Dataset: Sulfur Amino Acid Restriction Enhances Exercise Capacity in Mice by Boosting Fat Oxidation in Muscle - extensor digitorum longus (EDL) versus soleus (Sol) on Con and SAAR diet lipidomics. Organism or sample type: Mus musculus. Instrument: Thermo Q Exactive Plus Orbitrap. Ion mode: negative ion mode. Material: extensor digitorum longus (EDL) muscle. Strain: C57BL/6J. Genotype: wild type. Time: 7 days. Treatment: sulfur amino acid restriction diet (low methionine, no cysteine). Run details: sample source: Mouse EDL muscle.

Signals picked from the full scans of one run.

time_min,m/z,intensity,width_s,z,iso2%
7.87,309.244,6.9e5,13,-,-
7.87,399.312,6.9e5,14,1,-
7.87,379.286,4.2e5,20,1,-
7.87,451.343,4.1e5,27,-,-
7.87,481.354,3.7e5,52,-,-
7.87,398.327,3.0e5,10,-,-
7.87,527.396,1.8e5,60,-,-
7.87,329.161,1.7e5,13,-,-
7.87,357.171,1.6e5,7,-,-
7.87,230.155,1.3e5,6,-,-
7.87,543.355,1.3e5,21,-,-
7.87,557.406,1.2e5,38,-,-
7.87,391.213,1.0e5,10,-,-
7.90,469.284,3.5e5,17,-,-
7.90,775.532,2.6e5,7,-,-
7.90,513.310,2.3e5,17,-,-
7.90,430.354,2.3e5,17,-,-
7.90,543.317,2.3e5,11,-,-
7.90,325.202,2.0e5,7,-,-
7.90,457.354,1.9e5,24,-,-
7.90,273.186,1.4e5,21,-,-
7.90,551.396,1.3e5,46,-,-
7.90,571.386,1.3e5,46,-,-
7.90,382.235,1.2e5,8,-,-
7.90,404.150,1.2e5,7,-,-
7.90,475.320,1.0e5,10,-,-
7.90,410.300,1.0e5,11,-,-
7.92,291.161,7.6e5,31,1,-
7.92,349.238,7.0e5,15,1,-
7.92,311.143,4.3e5,10,1,-
7.92,425.258,4.1e5,18,-,-
7.92,483.369,4.0e5,54,-,-
7.92,553.281,2.9e5,13,1,-
7.92,236.988,2.2e5,10,-,-
7.92,421.204,2.1e5,25,-,-
7.92,380.252,1.7e5,25,-,-
7.92,449.327,1.5e5,38,-,-
7.92,801.550,1.4e5,6,-,-
7.92,301.239,1.4e5,25,-,-
7.92,333.156,1.2e5,14,-,-
7.92,597.401,1.2e5,59,-,-
7.92,461.342,1.2e5,6,-,-
7.92,238.985,1.2e5,6,-,-
7.92,431.244,1.1e5,11,-,-
7.94,313.275,8.8e5,11,1,-
7.94,497.319,6.9e5,10,1,33
7.94,555.319,6.1e5,11,1,-
7.94,603.369,4.6e5,10,1,-
7.94,261.150,3.9e5,11,-,-
7.94,403.262,3.1e5,11,-,-
7.94,383.317,2.8e5,18,-,-
7.94,531.273,2.5e5,10,-,-
7.94,495.370,2.1e5,62,-,-
7.94,447.326,1.9e5,10,-,-
7.94,507.348,1.5e5,6,-,-
7.94,253.144,1.2e5,15,-,-
7.94,269.352,1.2e5,22,-,-
7.94,268.200,1.1e5,15,-,-
7.97,581.297,1.9e5,7,-,-
7.97,660.350,1.8e5,21,-,-
7.97,504.309,1.8e5,14,-,-
7.97,607.424,1.7e5,13,-,-
7.97,584.272,1.5e5,8,-,-
7.97,449.290,1.4e5,18,-,-
7.97,387.255,1.0e5,62,-,-
7.99,455.338,1.1e6,14,1,-
7.99,602.347,9.4e5,20,1,-
7.99,703.407,5.2e5,10,1,-
7.99,393.265,1.9e5,64,-,-
7.99,271.219,1.7e5,22,-,-
7.99,554.303,1.7e5,17,-,-
7.99,431.293,1.5e5,17,-,-
7.99,452.347,1.4e5,27,-,-
7.99,373.046,1.4e5,8,-,-
7.99,634.444,1.1e5,13,-,-
7.99,571.422,9.9e4,13,-,-
8.01,343.170,6.7e5,11,1,-
8.01,476.338,2.9e5,11,-,-
8.01,417.211,1.9e5,27,-,-
8.01,500.278,1.8e5,18,-,-
8.01,285.186,1.5e5,14,-,-
8.01,359.223,1.4e5,73,-,-
8.01,452.294,1.4e5,7,-,-
8.01,475.285,1.2e5,11,-,-
8.01,526.284,1.2e5,13,-,-
8.01,375.255,1.2e5,59,-,-
8.01,749.412,1.0e5,7,-,-
8.01,631.470,1.0e5,8,-,-
8.04,385.260,4.2e5,20,1,-
8.04,363.254,2.0e5,47,-,-
8.04,569.406,1.7e5,73,-,-
8.04,519.348,1.6e5,11,-,-
8.04,615.297,1.4e5,7,-,-
8.04,478.054,1.2e5,6,-,-
8.04,480.051,1.2e5,7,-,-
8.06,341.213,8.5e5,11,1,-
8.06,281.132,6.3e5,8,1,31
8.06,424.343,2.5e5,17,-,-
8.06,566.367,1.9e5,17,-,-
8.06,357.149,1.8e5,8,-,-
8.06,255.139,1.8e5,8,-,-
8.06,694.395,1.2e5,14,-,-
8.06,519.296,1.1e5,8,-,-
8.06,437.255,1.1e5,13,-,-
8.06,625.433,1.0e5,29,-,-
8.06,631.291,1.0e5,7,-,-
8.08,327.161,4.1e5,10,-,-
8.08,399.216,3.3e5,14,1,-
8.08,476.278,1.5e5,15,-,-
8.08,488.323,1.5e5,28,-,-
8.08,710.390,1.3e5,14,-,-
8.08,628.358,1.3e5,29,-,-
8.08,461.305,1.1e5,10,-,-
8.11,381.301,7.0e5,20,-,-
8.11,525.282,6.7e5,17,-,-
8.11,689.428,4.1e5,10,1,-
8.11,594.342,1.5e5,20,-,-
8.11,440.374,1.4e5,15,-,-
8.11,656.379,1.3e5,15,-,-
8.11,507.369,1.1e5,57,-,-
8.11,565.411,1.0e5,43,-,-
8.13,525.380,3.8e5,39,1,-
8.13,352.229,1.2e5,7,-,-
8.13,726.421,1.1e5,13,-,-
8.13,468.089,1.0e5,6,-,-
8.13,579.427,9.9e4,36,-,-
8.15,992.536,4.4e5,36,1,-
8.15,377.270,3.0e5,17,1,-
8.15,976.540,1.7e5,35,-,-
8.15,743.381,1.3e5,10,-,-
8.18,530.302,7.1e5,13,1,30
8.18,293.213,6.9e5,47,1,-
8.18,739.384,4.7e5,10,1,34
8.18,638.369,3.4e5,18,1,-
8.18,766.403,2.6e5,11,1,-
8.18,557.321,2.5e5,10,-,-
8.18,457.367,2.3e5,11,-,-
8.18,540.332,2.3e5,13,-,-
8.18,718.353,2.1e5,14,-,-
8.18,465.359,1.9e5,35,-,-
8.18,553.927,1.9e5,13,-,-
8.18,353.216,1.7e5,34,-,-
8.18,810.529,1.3e5,6,-,-
8.18,612.307,1.3e5,10,-,-
8.18,974.525,1.1e5,28,-,-
8.18,269.249,1.1e5,39,-,-
8.18,764.547,1.0e5,7,-,-
8.18,409.200,1.0e5,7,-,-
8.20,539.396,2.7e5,43,-,-
8.20,393.301,2.2e5,39,-,-
8.20,890.468,1.9e5,32,1,-
8.20,231.139,1.1e5,11,-,-
8.20,922.457,1.0e5,28,-,-
8.20,417.265,1.0e5,52,-,-
8.20,734.426,9.9e4,15,-,-
8.22,395.317,8.8e5,22,-,-
8.22,508.261,8.5e5,10,1,-
8.22,236.988,5.7e5,11,-,-
8.22,439.343,4.4e5,41,1,-
8.22,552.274,3.8e5,13,-,-
8.22,238.985,3.7e5,11,-,-
8.22,748.392,3.7e5,10,1,-
8.22,509.385,2.3e5,48,-,-
8.22,358.239,2.1e5,8,-,-
8.22,209.155,1.9e5,34,-,-
8.22,471.370,1.4e5,46,-,-
8.22,670.395,1.3e5,18,-,-
8.22,652.383,1.1e5,15,-,-
8.22,405.265,1.1e5,73,-,-
8.22,394.240,1.1e5,6,-,-
8.22,478.254,1.0e5,96,-,-
8.25,721.373,5.5e5,8,1,-
8.25,355.228,3.2e5,24,1,-
8.25,752.488,2.2e5,10,-,-
8.25,413.195,2.1e5,10,-,-
8.25,874.473,1.5e5,36,-,-
8.25,597.438,1.3e5,69,-,-
8.25,399.349,1.1e5,21,-,-
8.27,339.158,7.6e5,11,1,-
8.27,687.412,7.1e5,13,-,-
8.27,604.363,2.5e5,21,1,-
8.27,591.295,2.1e5,10,1,-
8.27,479.375,1.2e5,46,-,-
8.27,731.400,1.0e5,6,-,-
8.29,355.286,5.5e5,17,1,-
8.29,355.205,3.2e5,25,-,-
8.29,750.408,1.7e5,27,-,-
8.29,583.422,1.7e5,68,-,-
8.29,492.033,1.6e5,7,-,-
8.29,488.302,1.4e5,7,-,-
8.29,624.353,1.4e5,14,-,-
8.29,494.031,1.3e5,7,-,-
8.29,569.443,1.1e5,63,-,-
8.29,725.387,1.0e5,7,-,-
8.32,211.171,7.4e5,13,1,-
8.32,396.320,2.3e5,24,-,-
8.32,523.401,1.9e5,63,-,-
8.32,403.249,1.5e5,32,-,-
8.32,526.294,1.3e5,18,-,-
8.32,680.379,1.1e5,14,-,-
